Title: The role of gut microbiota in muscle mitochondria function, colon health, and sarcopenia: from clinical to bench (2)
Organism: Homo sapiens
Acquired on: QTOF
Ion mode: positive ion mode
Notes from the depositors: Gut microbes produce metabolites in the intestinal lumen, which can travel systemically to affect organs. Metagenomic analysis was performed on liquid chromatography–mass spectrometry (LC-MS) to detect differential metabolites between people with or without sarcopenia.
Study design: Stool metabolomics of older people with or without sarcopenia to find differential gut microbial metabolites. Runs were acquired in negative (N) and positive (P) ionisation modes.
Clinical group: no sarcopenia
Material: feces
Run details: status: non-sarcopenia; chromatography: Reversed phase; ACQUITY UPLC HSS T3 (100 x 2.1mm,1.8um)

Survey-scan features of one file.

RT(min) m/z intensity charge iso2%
2.08 190.944 2.5e2 - -
2.09 236.066 7.7e2 - -
2.09 91.015 4.4e2 - -
2.09 348.238 4.0e2 - -
2.09 133.928 3.2e2 - -
2.09 234.123 3.0e2 - -
2.10 336.238 4.4e2 - -
2.11 113.060 4.0e2 - -
2.11 254.102 3.8e2 - -
2.11 145.134 2.6e2 - -
2.12 312.192 5.8e2 - -
2.12 239.089 3.3e2 - -
2.12 157.085 3.1e2 - -
2.13 243.086 6.3e2 - -
2.13 253.071 5.1e2 - -
2.13 311.073 3.7e2 - -
2.13 137.060 2.4e2 - -
2.14 96.962 3.3e2 - -
2.15 309.037 4.2e2 - -
2.15 338.967 2.9e2 - -
2.15 218.925 2.3e2 - -
2.16 237.159 4.9e2 - -
2.16 78.023 3.6e2 - -
2.16 268.104 2.6e2 - -
2.16 68.995 8.1e2 - -
2.16 107.049 4.9e2 - -
2.16 126.999 3.7e2 - -
2.16 294.145 3.7e2 - -
2.16 259.939 3.3e2 - -
2.17 127.039 5.6e2 - -
2.17 253.152 3.5e2 - -
2.17 165.054 3.0e2 - -
2.18 87.044 2.9e2 - -
2.19 141.091 3.6e2 - -
2.20 238.071 5.4e2 - -
2.20 114.092 3.4e2 - -
2.20 109.064 2.7e2 - -
2.21 350.253 9.2e2 - -
2.21 284.197 6.8e2 - -
2.21 215.990 3.5e2 - -
2.21 159.993 5.5e2 - -
2.21 177.012 4.9e2 - -
2.21 336.237 3.7e2 - -
2.22 219.113 5.1e2 - -
2.22 74.932 2.9e2 - -
2.23 277.116 6.8e2 - -
2.23 127.075 5.7e2 - -
2.23 409.146 4.4e2 - -
2.23 107.967 3.3e2 - -
2.24 204.077 5.8e2 - -
2.24 134.060 4.6e2 - -
2.24 267.133 3.9e2 - -
2.24 244.069 3.0e2 - -
2.25 272.186 3.9e2 - -
2.25 288.191 3.2e2 - -
2.25 124.965 2.8e2 - -
2.26 143.118 6.2e2 - -
2.26 295.167 4.3e2 - -
2.26 157.086 3.0e2 - -
2.26 158.019 2.9e2 - -
2.27 262.981 4.1e2 - -
2.28 225.102 5.6e2 - -
2.28 285.134 3.1e2 - -
2.29 474.176 7.2e2 - -
2.29 490.150 5.2e2 - -
2.31 138.092 5.5e2 - -
2.31 346.259 5.3e2 - -
2.31 253.128 7.0e2 - -
2.31 79.055 5.6e2 - -
2.31 77.039 5.0e2 - -
2.32 274.201 8.8e2 - -
2.32 448.204 5.9e2 - -
2.32 350.253 4.3e2 - -
2.32 192.067 4.1e2 - -
2.32 93.070 2.6e2 - -
2.33 211.095 5.5e2 - -
2.34 174.059 6.4e2 - -
2.34 104.108 3.4e2 - -
2.34 127.956 2.6e2 - -
2.35 244.191 7.2e2 - -
2.35 94.041 4.3e2 - -
2.36 150.085 7.9e2 - -
2.36 163.119 7.1e2 - -
2.36 236.128 6.6e2 - -
2.36 232.111 3.8e2 - -
2.36 135.097 3.6e2 - -
2.36 164.123 4.9e2 - -
2.36 298.147 3.8e2 - -
2.38 89.060 6.1e2 - -
2.38 399.072 4.9e2 - -
2.38 288.217 4.7e2 - -
2.38 146.060 4.6e2 - -
2.38 279.686 4.3e2 - -
2.39 162.547 9.2e2 - -
2.39 133.086 7.5e2 - -
2.39 141.102 5.9e2 - -
2.39 217.038 5.7e2 - -
2.39 330.102 3.3e2 - -
2.39 359.182 2.9e2 - -
2.40 321.168 3.7e2 - -
2.40 198.044 2.8e2 - -
2.41 181.096 6.6e2 - -
2.41 138.092 6.2e2 - -
2.41 234.116 3.2e2 - -
2.41 298.674 6.8e2 - -
2.41 425.191 3.7e2 - -
2.41 78.023 3.4e2 - -
2.41 158.938 3.1e2 - -
2.42 391.207 4.9e2 - -
2.42 155.070 4.6e2 - -
2.42 257.185 2.8e2 - -
2.43 119.073 7.9e2 - -
2.43 118.065 5.7e2 - -
2.43 298.015 4.7e2 - -
2.43 274.663 4.4e2 - -
2.44 141.006 3.6e2 - -
2.45 251.089 6.6e2 - -
2.45 97.065 5.1e2 - -
2.45 279.206 3.8e2 - -
2.45 213.043 7.0e2 - -
2.45 243.086 5.0e2 - -
2.46 253.070 6.0e2 - -
2.46 115.956 2.8e2 - -
2.47 345.112 8.3e2 - -
2.47 249.123 6.4e2 - -
2.47 452.158 4.9e2 - -
2.47 288.107 4.3e2 - -
2.47 136.062 3.7e2 - -
2.47 171.981 2.9e2 - -
2.48 241.106 3.9e2 - -
2.48 338.967 3.0e2 - -
2.49 90.056 4.3e2 - -
2.49 318.227 2.5e2 - -
2.50 664.364 3.6e2 - -
2.50 281.186 6.8e2 - -
2.50 197.079 5.1e2 - -
2.50 229.065 4.7e2 - -
2.50 71.049 3.0e2 - -
2.51 224.092 7.4e2 - -
2.51 336.237 5.1e2 - -
2.51 123.081 3.8e2 - -
2.51 126.999 3.5e2 - -
2.52 136.076 7.0e2 - -
2.52 178.134 3.6e2 - -
2.53 99.044 6.8e2 - -
2.53 182.080 5.3e2 - -
2.53 111.080 2.4e2 - -
2.54 114.091 5.8e2 - -
2.54 239.089 5.5e2 - -
2.54 392.265 3.7e2 - -
2.54 56.966 2.9e2 - -
2.55 265.155 6.6e2 - -
2.55 118.086 6.1e2 - -
2.55 144.066 5.6e2 - -
2.55 85.065 3.7e2 - -
2.55 192.069 3.5e2 - -
2.55 259.939 2.8e2 - -
2.55 150.058 4.5e2 - -
2.56 231.079 8.0e2 - -
2.56 199.095 5.3e2 - -
2.56 111.044 3.9e2 - -
2.56 120.081 3.4e2 - -
2.57 91.055 5.5e2 - -
2.57 107.967 3.7e2 - -
2.57 180.618 2.9e2 - -
2.58 190.049 3.9e2 - -
2.58 428.214 3.5e2 - -
2.59 203.621 6.1e2 - -
2.59 116.070 5.3e2 - -
2.59 326.038 4.8e2 - -
2.60 70.065 4.3e2 - -
2.60 136.922 4.2e2 - -
2.60 141.005 3.8e2 - -
2.60 87.044 3.7e2 - -
2.60 265.106 2.4e2 - -
2.61 84.081 5.9e2 - -
2.62 297.155 6.1e2 - -
2.62 309.192 5.7e2 - -
2.63 267.133 7.2e2 - -
2.63 304.248 3.6e2 - -
2.64 255.121 4.9e2 - -
2.64 336.237 4.4e2 - -
2.64 307.127 4.0e2 - -
2.65 265.154 4.2e2 - -
2.65 136.076 3.8e2 - -
2.66 262.587 6.2e2 - -
2.66 761.415 2.6e2 - -
2.67 508.199 8.8e2 - -
2.67 89.060 6.1e2 - -
2.67 234.133 5.6e2 - -
2.67 524.167 4.3e2 - -
2.68 427.207 5.3e2 - -
2.69 209.079 6.5e2 - -
2.69 162.055 5.4e2 - -
2.69 137.060 5.4e2 - -
2.69 165.131 3.4e2 - -
2.69 79.055 3.4e2 - -
2.70 151.075 8.8e2 - -
2.70 127.039 6.7e2 - -
2.70 295.165 6.1e2 - -
2.70 87.044 4.6e2 - -
2.70 316.248 3.6e2 - -
2.70 169.086 9.3e2 - -
2.70 222.171 4.0e2 - -
2.71 72.081 4.5e2 - -
2.73 112.953 3.5e2 - -
2.74 360.144 7.7e2 - -
2.74 235.095 2.6e2 - -
2.75 260.103 6.0e2 - -
2.75 215.084 5.5e2 - -
2.75 85.065 3.3e2 - -
2.75 333.155 8.1e2 - -
2.75 264.134 4.9e2 - -
2.75 265.154 4.7e2 - -
2.75 245.058 4.7e2 - -
2.75 345.155 4.2e2 - -
2.76 120.081 8.8e2 - -
2.76 180.102 6.8e2 - -
2.76 188.073 6.4e2 - -
2.76 429.219 3.9e2 - -
2.76 331.949 2.7e2 - -
2.77 155.070 3.5e2 - -
2.78 371.217 8.6e2 - -
2.78 367.149 4.8e2 - -
2.78 334.213 3.7e2 - -
2.79 193.084 6.8e2 - -
2.79 165.054 3.7e2 - -
2.79 303.236 3.3e2 - -
2.79 239.089 3.2e2 - -
2.80 261.127 8.2e2 - -
2.82 253.105 7.9e2 - -
2.82 310.147 6.0e2 - -
2.82 155.107 4.1e2 - -
2.82 71.049 3.4e2 - -
2.83 196.097 7.7e2 - -
2.83 111.044 3.2e2 - -
2.83 165.131 3.1e2 - -
2.84 314.175 5.1e2 - -
2.84 201.104 3.7e2 - -
2.85 197.117 7.6e2 - -
2.85 295.164 6.3e2 - -
2.85 300.216 4.0e2 - -
2.85 363.162 8.7e2 - -
2.85 237.110 6.0e2 - -
2.85 302.207 4.7e2 - -
2.85 268.108 4.2e2 - -
2.85 176.989 2.9e2 - -
2.86 358.207 8.5e2 - -
2.86 235.094 3.1e2 - -
2.87 307.176 5.9e2 - -
2.87 188.070 5.6e2 - -
2.88 259.939 3.6e2 - -
2.89 332.243 4.2e2 - -
2.89 331.949 3.3e2 - -
2.89 89.060 3.1e2 - -
2.90 81.034 5.7e2 - -
2.90 291.173 6.4e2 - -
2.91 85.065 4.1e2 - -
2.92 237.072 6.7e2 - -
2.92 262.981 4.7e2 - -
2.92 251.176 4.1e2 - -
2.92 272.937 3.2e2 - -
2.93 269.138 4.1e2 - -
2.93 234.133 3.7e2 - -
2.93 337.186 3.7e2 - -
2.94 425.191 5.1e2 - -
2.94 284.222 4.8e2 - -
2.94 136.062 2.4e2 - -
2.95 263.139 7.5e2 - -
2.95 295.115 4.0e2 - -
2.95 243.121 3.4e2 - -
2.96 195.101 8.5e2 - -
2.96 338.968 4.1e2 - -
2.96 246.009 3.8e2 - -
2.96 344.241 3.1e2 - -
2.96 135.080 2.8e2 - -
2.97 334.222 7.6e2 - -
2.97 141.091 7.0e2 - -
2.97 266.175 6.2e2 - -
2.97 217.155 4.3e2 - -
2.98 286.237 8.7e2 - -
2.98 113.060 5.7e2 - -
2.98 111.081 5.1e2 - -
2.98 255.122 4.8e2 - -
2.98 137.096 3.9e2 - -
2.98 91.055 3.7e2 - -
2.98 136.922 3.1e2 - -
2.98 174.964 2.8e2 - -
2.99 155.070 3.5e2 - -
2.99 171.101 5.1e2 - -
2.99 311.146 4.5e2 - -
2.99 146.117 3.2e2 - -
3.01 213.112 8.8e2 - -
3.01 239.127 4.3e2 - -
3.02 235.095 3.5e2 - -
3.02 67.055 2.9e2 - -
3.03 284.103 7.1e2 - -
3.03 179.107 2.9e2 - -
3.04 113.986 7.6e2 - -
3.04 264.070 6.1e2 - -
3.04 283.065 6.0e2 - -
3.04 207.079 8.6e2 - -
3.04 305.047 3.4e2 - -
3.05 407.188 5.7e2 - -
3.05 271.115 3.0e2 - -
3.06 265.105 9.2e2 - -
3.06 402.234 5.8e2 - -
3.06 229.098 5.4e2 - -
3.06 309.131 4.8e2 - -
3.06 181.050 4.8e2 - -
3.07 203.032 7.7e2 - -
3.07 277.003 4.7e2 - -
3.07 297.131 2.2e2 - -
3.08 231.113 8.5e2 - -
3.08 158.097 6.5e2 - -
3.08 303.235 3.0e2 - -
3.09 168.033 9.1e2 - -
3.09 284.995 8.2e2 - -
3.09 201.992 7.3e2 - -
3.09 187.028 7.0e2 - -
3.09 209.009 6.4e2 - -
3.09 243.018 6.4e2 - -
3.09 191.107 4.0e2 - -
3.09 165.091 7.9e2 - -
3.10 295.079 5.3e2 - -
3.11 269.137 5.7e2 - -
3.11 180.101 4.4e2 - -
3.11 107.049 3.6e2 - -
3.12 107.967 4.5e2 - -
3.12 125.059 3.3e2 - -
3.12 239.089 2.7e2 - -
3.12 199.095 2.4e2 - -
3.13 95.049 8.7e2 - -
3.13 300.216 8.1e2 - -
3.13 139.075 3.9e2 - -
3.13 107.086 3.7e2 - -
3.13 145.007 3.1e2 - -
3.13 241.106 3.0e2 - -
3.14 123.081 4.4e2 - -
3.14 330.239 4.0e2 - -
3.14 74.932 3.0e2 - -
3.14 223.094 6.6e2 - -
3.15 249.110 5.0e2 - -
3.16 260.222 4.8e2 - -
3.16 282.206 4.7e2 - -
3.16 71.049 3.9e2 - -
3.16 136.922 3.6e2 - -
3.17 183.102 9.2e2 - -
3.17 109.064 7.7e2 - -
3.17 81.070 7.1e2 - -
3.17 159.992 5.5e2 - -
3.17 79.055 5.3e2 - -
3.17 85.065 4.7e2 - -
3.17 253.143 4.4e2 - -
3.17 258.206 4.1e2 - -
3.17 272.937 3.4e2 - -
3.17 135.080 3.2e2 - -
3.17 295.153 2.9e2 - -
3.18 302.151 7.4e2 - -
3.18 215.126 7.1e2 - -
3.18 72.081 5.0e2 - -
3.18 169.122 5.0e2 - -
3.19 252.123 9.2e2 - -
3.19 137.060 2.5e2 - -
3.19 289.939 3.2e2 - -
3.22 149.096 4.1e2 - -
3.22 347.121 4.0e2 - -
3.23 325.138 6.6e2 - -
3.23 314.232 6.5e2 - -
3.23 238.144 6.3e2 - -
3.23 340.259 5.0e2 - -
3.23 136.922 3.8e2 - -
3.24 415.253 6.7e2 - -
3.24 446.258 4.9e2 - -
3.25 93.070 4.3e2 - -
3.25 337.186 4.0e2 - -
3.25 70.958 3.3e2 - -
3.26 477.295 6.6e2 - -
3.26 279.121 3.8e2 - -
3.26 283.112 3.1e2 - -
3.26 67.054 2.8e2 - -
3.27 91.055 7.9e2 - -
3.27 237.110 3.5e2 - -
3.28 175.112 8.4e2 - -
3.28 71.049 5.8e2 - -
3.29 282.191 7.6e2 - -
3.29 191.085 6.2e2 - -
3.29 338.967 4.3e2 - -
3.37 279.169 5.6e2 - -
3.38 68.995 4.7e2 - -
3.38 362.252 4.2e2 - -
3.38 131.930 3.0e2 - -
3.38 289.939 2.5e2 - -
3.39 497.235 5.9e2 - -
3.39 94.041 4.2e2 - -
3.39 480.222 8.4e2 - -
3.39 318.227 4.0e2 - -
3.39 305.160 4.0e2 - -
3.42 91.055 5.4e2 - -
3.43 126.999 2.6e2 - -
